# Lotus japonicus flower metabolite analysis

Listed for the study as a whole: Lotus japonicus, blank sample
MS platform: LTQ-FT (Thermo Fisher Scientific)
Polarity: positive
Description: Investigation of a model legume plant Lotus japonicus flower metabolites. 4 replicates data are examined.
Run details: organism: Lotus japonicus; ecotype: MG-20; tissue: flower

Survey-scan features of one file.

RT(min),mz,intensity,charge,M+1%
37.89,619.205,1.5e4,-,-
37.91,250.210,1.8e4,-,-
37.91,1020.419,1.6e4,-,-
37.94,260.114,2.4e4,-,-
37.94,239.149,2.2e4,-,-
37.94,667.301,5.1e4,-,-
37.94,650.268,1.1e4,-,-
37.94,320.553,8.9e3,-,-
37.96,539.219,7.2e3,-,-
37.97,1098.354,1.5e4,-,-
37.98,823.247,2.7e4,1,39
37.98,764.302,1.4e4,-,-
38.00,543.186,2.4e4,-,-
38.00,1058.430,9.0e3,-,-
38.01,599.073,2.3e4,-,-
38.01,580.177,1.7e4,-,-
38.01,394.187,1.1e4,-,-
38.01,406.045,9.1e3,-,-
38.02,582.348,4.6e4,-,-
38.02,277.140,2.0e4,-,-
38.02,285.211,1.0e4,-,-
38.02,252.217,6.3e4,-,-
38.04,859.307,3.4e4,-,-
38.05,581.116,2.9e4,-,-
38.06,256.177,6.0e4,-,-
38.08,308.125,9.6e3,-,-
38.09,388.253,2.6e4,-,-
38.09,326.124,1.2e4,-,-
38.10,720.131,4.1e4,-,-
38.10,880.139,3.1e4,-,-
38.12,720.632,1.7e4,2,48
38.12,860.165,1.6e4,-,-
38.12,606.185,1.1e4,-,-
38.12,896.112,9.7e3,-,-
38.13,583.108,6.6e4,1,26
38.13,879.135,6.1e4,-,-
38.13,863.170,3.0e4,1,41
38.13,615.046,2.2e4,-,-
38.16,1138.281,1.6e4,-,-
38.16,590.263,1.2e4,-,-
38.17,1439.361,1.1e4,-,-
38.17,417.039,1.3e4,-,-
38.18,859.312,2.2e4,1,79
38.19,437.146,5.5e4,-,-
38.19,886.340,1.9e4,-,-
38.20,225.188,2.5e4,-,-
38.21,858.309,5.6e4,-,-
38.21,1138.371,1.7e4,-,-
38.24,1077.192,2.7e4,-,-
38.27,776.209,2.7e4,-,-
38.27,433.114,1.9e4,-,-
38.28,1341.390,2.9e4,1,62
38.31,1319.414,1.4e4,-,-
38.32,958.240,3.1e4,-,-
38.32,266.229,1.4e4,-,-
38.33,207.158,4.3e4,-,-
38.33,317.066,3.5e4,-,-
38.33,525.182,1.9e4,-,-
38.33,976.712,1.7e4,-,-
38.33,239.149,8.0e3,-,-
38.34,957.237,6.5e4,-,-
38.34,1452.388,4.6e4,1,66
38.34,496.147,3.6e4,-,-
38.34,1002.294,1.8e4,-,-
38.36,737.152,3.8e4,-,-
38.36,635.258,2.7e4,-,-
38.37,652.285,3.7e4,-,-
38.37,498.093,2.6e4,-,-
38.39,976.215,3.0e4,-,-
38.39,502.106,2.7e4,-,-
38.41,271.189,5.2e4,-,-
38.41,372.260,1.6e4,-,-
38.42,683.296,1.3e4,-,-
38.43,277.140,1.2e4,-,-
38.45,285.210,1.1e4,-,-
38.45,388.255,1.1e4,-,-
38.47,371.207,3.8e4,-,-
38.47,388.234,3.7e4,-,-
38.48,968.344,1.1e4,-,-
38.48,793.258,8.6e3,-,-
38.49,207.158,6.3e4,-,-
38.49,828.296,3.9e4,1,40
38.49,506.131,2.0e4,-,-
38.50,492.235,1.3e4,-,-
38.50,466.108,1.2e4,-,-
38.52,239.149,8.5e3,-,-
38.53,473.182,1.2e4,-,-
38.54,473.203,4.9e4,1,24
38.54,495.185,3.1e4,-,-
38.54,508.219,3.0e4,1,44
38.54,518.261,1.4e4,-,-
38.56,372.260,1.2e4,-,-
38.58,391.285,1.3e4,-,-
38.58,436.343,1.1e4,-,-
38.58,579.173,9.3e3,-,-
38.59,267.236,2.6e4,-,-
38.61,594.220,3.6e4,-,-
38.61,692.315,9.1e3,-,-
38.62,830.311,6.0e3,-,-
38.63,559.183,1.1e4,-,-
38.67,626.250,2.4e4,-,-
38.67,712.359,1.8e4,-,-
38.67,285.211,7.5e3,-,-
38.68,250.210,2.2e4,-,-
38.71,1273.505,3.3e4,1,67
38.71,630.190,1.8e4,-,-
38.71,253.221,8.7e3,-,-
38.72,295.268,5.2e4,-,-
38.73,629.187,5.1e4,-,-
38.73,418.281,5.0e4,-,-
38.73,996.451,3.0e4,-,-
38.73,652.263,2.0e4,-,-
38.75,466.097,2.2e4,-,-
38.75,1131.405,2.1e4,-,-
38.75,395.205,1.7e4,-,-
38.75,266.229,1.4e4,-,-
38.76,559.184,1.1e4,-,-
38.77,1093.288,3.9e4,1,57
38.77,1053.297,1.9e4,-,-
38.77,591.200,1.7e4,-,-
38.78,277.140,1.9e4,-,-
38.80,837.323,2.4e4,-,-
38.80,1142.444,2.0e4,-,-
38.81,207.158,3.7e4,-,-
38.81,1090.339,3.2e4,-,-
38.82,224.186,2.9e4,-,-
38.83,948.236,4.0e4,-,-
38.83,293.055,1.4e4,-,-
38.84,207.158,3.6e4,-,-
38.84,519.209,3.4e4,-,-
38.84,333.061,2.4e4,-,-
38.84,716.128,2.3e4,-,-
38.84,484.078,2.2e4,-,-
38.84,277.140,9.6e3,-,-
38.86,510.162,4.6e4,-,-
38.86,983.309,2.8e4,-,-
38.87,1410.338,4.7e4,1,66
38.87,1000.336,2.6e4,-,-
38.88,266.229,1.2e4,-,-
38.92,488.090,1.4e4,-,-
38.92,538.231,9.3e3,-,-
38.93,551.105,2.2e4,-,-
38.97,256.177,5.3e4,-,-
38.97,260.113,1.5e4,-,-
38.97,884.287,1.8e4,-,-
38.99,300.202,6.1e4,-,-
38.99,870.366,1.3e4,-,-
39.00,239.150,1.3e4,-,-
39.01,253.220,8.7e3,-,-
39.03,372.260,1.1e4,-,-
39.03,694.295,8.2e3,-,-
39.06,435.093,6.4e4,1,20
39.06,436.056,1.1e4,-,-
39.06,792.200,1.0e4,-,-
39.06,277.139,1.0e4,-,-
39.07,436.343,8.4e3,-,-
39.08,322.295,5.8e3,-,-
39.11,768.372,2.5e4,-,-
39.12,480.112,4.2e4,-,-
39.12,311.077,3.3e4,-,-
39.12,827.139,1.1e4,-,-
39.13,253.221,1.0e4,-,-
39.13,948.252,1.0e4,-,-
39.15,806.219,5.6e4,-,-
39.15,502.105,2.0e4,-,-
39.16,638.175,4.1e4,-,-
39.16,811.174,4.1e4,-,-
39.16,957.237,4.1e4,1,46
39.16,978.377,2.2e4,-,-
39.16,789.192,1.3e4,-,-
39.17,668.305,6.7e4,-,-
39.17,524.179,4.2e4,-,-
39.17,1145.418,1.6e4,-,-
39.17,388.255,1.0e4,-,-
39.18,980.223,5.4e4,-,-
39.18,977.374,3.8e4,-,-
39.18,689.284,1.2e4,-,-
39.18,391.285,1.2e4,-,-
39.18,436.056,9.5e3,-,-
39.20,866.277,5.5e4,-,-
39.20,669.308,1.8e4,-,-
39.21,224.186,2.7e4,-,-
39.21,317.066,2.2e4,-,-
39.22,416.193,2.7e4,-,-
39.22,393.116,2.3e4,-,-
39.23,867.281,2.4e4,-,-
39.23,1116.337,1.6e4,-,-
39.24,207.159,5.1e4,-,-
39.24,949.208,6.2e4,1,51
39.26,776.208,2.3e4,-,-
39.28,836.267,5.9e4,1,43
39.29,480.108,6.4e4,-,-
39.31,372.260,9.9e3,-,-
39.32,287.055,3.0e4,-,-
39.32,449.126,2.0e4,-,-
39.32,495.171,1.6e4,-,-
39.32,926.282,1.4e4,-,-
39.33,466.136,4.4e4,-,-
39.35,256.177,4.5e4,-,-
39.35,494.168,6.4e4,-,-
39.35,897.215,4.8e4,1,47
39.35,468.083,2.7e4,-,-
39.35,916.198,2.3e4,2,85
39.35,277.140,1.0e4,-,-
39.39,692.137,4.5e4,-,-
39.41,285.057,4.8e4,-,-
39.42,533.063,1.4e4,-,-
39.42,388.255,1.3e4,-,-
39.43,1217.424,2.0e4,-,-
39.44,1234.447,2.5e4,-,-
39.47,467.286,3.4e4,-,-
39.48,751.303,1.8e4,-,-
39.48,746.348,4.7e4,1,32
39.48,1012.458,9.0e3,-,-
39.49,616.356,2.2e4,-,-
39.49,465.104,1.4e4,-,-
39.49,729.321,1.3e4,-,-
39.49,512.344,9.9e3,-,-
39.49,253.221,9.3e3,-,-
39.49,480.123,4.5e3,-,-
39.50,729.285,1.7e4,-,-
39.50,485.316,1.5e4,-,-
39.51,751.266,3.8e4,-,-
39.51,748.316,1.5e4,-,-
39.53,285.210,6.8e3,-,-
39.55,520.234,1.3e4,-,-
39.56,667.300,2.5e4,-,-
39.57,894.422,2.3e4,-,-
39.57,848.302,2.0e4,-,-
39.57,391.285,1.3e4,-,-
39.58,366.170,3.0e4,-,-
39.59,371.132,3.2e4,-,-
39.60,372.258,3.5e4,-,-
39.61,668.303,8.5e3,-,-
39.62,800.266,6.5e4,1,37
39.62,457.075,6.0e4,1,21
39.62,509.131,3.3e4,-,-
39.62,714.322,2.5e4,-,-
39.62,805.221,1.7e4,-,-
39.63,454.067,1.6e4,-,-
39.63,893.171,1.4e4,-,-
39.63,331.139,1.4e4,-,-
39.63,277.140,9.4e3,-,-
39.66,570.314,3.3e4,-,-
39.66,1321.306,3.1e4,1,71
39.67,671.111,1.8e4,-,-
39.67,278.050,8.8e3,-,-
39.68,1304.279,1.6e4,-,-
39.69,888.215,3.3e4,-,-
39.69,303.050,2.9e4,-,-
39.69,571.316,1.0e4,-,-
39.70,1303.276,2.6e4,-,-
39.70,438.100,1.3e4,-,-
39.72,1320.302,4.1e4,-,-
39.73,437.099,5.7e4,-,-
39.73,480.151,4.1e4,-,-
39.74,256.176,6.0e4,-,-
39.74,801.268,9.9e3,-,-
39.75,697.311,2.7e4,-,-
39.75,1105.201,1.3e4,-,-
39.75,914.240,1.3e4,-,-
39.76,295.263,3.2e4,-,-
39.78,892.168,4.2e4,-,-
39.78,481.155,1.2e4,-,-
39.80,627.289,1.9e4,-,-
39.80,454.067,1.8e4,-,-
39.80,893.169,1.5e4,-,-
39.80,458.078,1.5e4,-,-
39.82,913.210,3.1e4,-,-
39.82,1173.341,1.8e4,-,-
39.83,930.237,1.4e4,-,-
39.83,266.229,1.2e4,-,-
39.84,914.213,1.6e4,-,-
39.84,1078.407,1.3e4,1,60
39.85,756.275,3.2e4,1,42
39.85,645.319,3.1e4,-,-
39.85,441.247,2.3e4,-,-
39.85,649.271,1.8e4,-,-
39.85,250.210,1.0e4,-,-
39.86,261.131,2.3e4,-,-
39.87,278.050,1.3e4,-,-
39.87,402.217,1.1e4,-,-
39.88,534.249,1.5e4,-,-
39.89,295.263,5.7e3,-,-
39.90,388.254,1.8e4,-,-
39.90,626.247,1.5e4,-,-
39.92,703.282,9.6e3,-,-
39.93,848.302,2.1e4,1,42
39.93,698.303,1.1e4,-,-
39.94,440.250,3.2e4,-,-
39.94,1094.378,1.6e4,-,-
39.94,572.251,1.3e4,-,-
39.94,436.343,8.0e3,-,-
39.94,285.210,7.0e3,-,-
39.95,253.221,9.5e3,-,-
39.97,465.104,9.0e3,-,-
39.98,207.158,5.1e4,-,-
40.01,697.311,3.6e4,-,-
40.02,850.432,2.0e4,-,-
40.02,277.140,8.1e3,-,-
40.03,239.149,1.0e4,-,-
40.03,260.113,6.9e3,-,-
40.07,703.280,8.0e3,-,-
40.11,224.186,2.7e4,-,-
40.12,944.251,2.9e4,-,-
40.12,480.123,2.3e4,-,-
40.12,681.300,1.8e4,-,-
40.12,949.209,1.5e4,-,-
40.12,452.117,1.3e4,-,-
40.13,494.167,4.7e4,-,-
40.13,692.135,3.2e4,2,90
40.13,916.191,2.8e4,2,84
40.14,897.214,3.5e4,1,50
40.14,468.585,1.7e4,-,-
40.16,472.094,2.4e4,-,-
40.16,951.133,1.7e4,-,-
40.16,1140.246,1.3e4,2,165
40.16,945.255,1.3e4,-,-
40.17,468.082,5.1e4,-,-
40.17,1362.351,2.0e4,1,76
40.17,703.283,1.0e4,-,-
40.18,699.331,2.5e4,-,-
40.18,981.169,1.6e4,-,-
40.20,250.210,2.0e4,-,-
40.21,663.290,1.0e4,-,-
40.23,372.260,1.7e4,-,-
40.23,285.058,1.9e4,-,-
40.23,277.140,7.6e3,-,-
40.27,256.175,4.3e4,-,-
40.27,533.062,1.8e4,-,-
40.28,260.113,1.2e4,-,-
40.28,392.229,1.3e4,-,-
40.29,484.240,3.4e4,-,-
40.31,547.313,1.7e4,-,-
40.31,748.436,1.1e4,-,-
40.32,285.210,9.5e3,-,-
40.36,388.162,1.6e4,-,-
40.36,587.306,2.0e4,-,-
40.37,850.432,5.8e4,1,45
40.37,833.406,1.9e4,-,-
40.37,322.295,8.7e3,-,-
40.37,436.343,7.7e3,-,-
40.37,260.113,6.4e3,-,-
40.38,669.206,1.2e4,-,-
40.40,997.318,5.7e4,1,52
40.40,768.332,2.1e4,1,40
40.40,391.285,1.2e4,-,-
40.41,570.314,9.4e3,-,-
40.42,844.385,3.6e4,1,36
40.43,328.233,4.7e4,-,-
40.44,388.255,1.1e4,-,-
40.44,787.211,1.1e4,-,-
40.45,256.176,5.3e4,-,-
40.45,501.102,2.2e4,-,-
40.45,253.221,9.5e3,-,-
40.46,1117.370,2.4e4,1,55
40.46,927.225,1.5e4,-,-
40.47,480.123,5.9e4,-,-
40.47,949.207,1.9e4,-,-
40.49,577.120,8.9e3,-,-
40.50,1100.344,3.8e4,-,-
40.50,624.232,1.1e4,-,-
40.52,1101.348,2.3e4,-,-
40.53,256.176,5.9e4,-,-
40.54,472.095,1.0e4,-,-
40.55,942.274,2.0e4,-,-
40.55,452.117,1.9e4,-,-
40.55,266.229,1.3e4,-,-
40.56,494.168,2.1e4,-,-
40.57,1347.333,2.4e4,-,-
40.57,1363.357,2.4e4,-,-
40.57,596.172,2.2e4,-,-
40.61,914.242,6.1e4,-,-
40.61,1362.353,3.3e4,-,-
40.61,692.637,2.2e4,-,-
40.61,1141.246,2.1e4,-,-
40.61,1364.297,2.0e4,1,85
40.62,1367.309,1.4e4,-,-
40.62,272.192,6.6e3,-,-
40.63,256.176,6.3e4,-,-
40.64,303.050,5.0e4,-,-
40.64,915.245,3.2e4,-,-
40.64,1140.243,2.5e4,2,95
40.64,1364.803,2.2e4,-,-
40.64,1383.273,1.2e4,-,-
40.64,449.082,8.3e3,-,-
40.65,916.189,3.3e4,-,-
40.66,692.136,5.9e4,-,-
40.67,471.092,5.9e4,-,-
40.67,920.201,4.1e4,1,29
40.67,366.177,8.5e3,-,-
40.68,916.689,4.2e4,-,-
40.68,488.597,2.6e4,-,-
40.68,253.221,1.5e4,-,-
40.70,285.210,2.7e4,-,-
40.70,919.155,1.2e4,-,-
40.71,305.571,1.6e4,-,-
40.72,854.373,2.4e4,-,-
40.72,981.168,1.3e4,-,-
40.73,574.088,1.0e4,-,-
